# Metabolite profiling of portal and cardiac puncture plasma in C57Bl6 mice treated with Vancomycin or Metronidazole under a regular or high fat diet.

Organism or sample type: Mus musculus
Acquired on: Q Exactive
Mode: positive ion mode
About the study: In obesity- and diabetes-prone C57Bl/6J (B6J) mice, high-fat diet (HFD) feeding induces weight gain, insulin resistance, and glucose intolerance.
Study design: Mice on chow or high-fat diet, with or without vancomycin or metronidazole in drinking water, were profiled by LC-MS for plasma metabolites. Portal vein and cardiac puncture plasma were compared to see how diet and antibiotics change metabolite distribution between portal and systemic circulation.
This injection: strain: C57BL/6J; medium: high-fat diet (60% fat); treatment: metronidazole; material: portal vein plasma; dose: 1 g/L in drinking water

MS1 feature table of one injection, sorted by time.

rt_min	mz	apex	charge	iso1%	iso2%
1.92	156.073	3.1e5	-	-	-
1.92	159.946	3.0e5	-	-	-
1.93	253.118	3.0e6	1	10	-
1.93	615.428	2.6e6	1	41	-
1.93	289.162	2.1e6	1	16	-
1.93	234.132	1.9e6	1	15	-
1.93	220.117	1.7e6	-	-	-
1.93	294.189	1.5e6	-	-	-
1.93	559.170	1.4e6	1	32	-
1.93	386.140	1.3e6	1	20	-
1.93	256.225	1.1e6	-	-	-
1.93	700.566	1.0e6	1	51	-
1.93	784.659	8.5e5	1	38	-
1.93	408.366	7.2e5	-	-	-
1.93	198.052	7.1e5	-	-	-
1.93	352.303	6.6e5	-	-	-
1.93	205.106	6.0e5	-	-	-
1.93	344.094	5.9e5	-	-	-
1.93	452.392	5.5e5	-	-	-
1.93	306.189	5.4e5	-	-	-
1.93	458.345	5.3e5	-	-	-
1.93	782.643	5.2e5	1	54	-
1.93	708.446	5.1e5	1	61	-
1.93	424.360	4.6e5	-	-	-
1.93	299.146	3.9e5	-	-	-
1.93	198.075	3.9e5	-	-	-
1.93	183.077	3.4e5	-	-	-
1.93	496.418	3.0e5	-	-	-
1.93	219.158	3.0e5	-	-	-
1.93	205.142	2.9e5	-	-	-
1.93	466.408	2.3e5	-	-	-
1.93	301.116	1.9e6	1	14	-
1.93	333.142	1.5e6	1	19	-
1.93	755.553	1.4e6	1	50	-
1.93	203.090	1.2e6	-	-	-
1.93	370.059	1.0e6	-	-	-
1.93	280.173	1.0e6	-	-	-
1.93	139.075	9.8e5	-	-	-
1.93	181.025	8.9e5	-	-	-
1.93	361.137	8.5e5	1	33	-
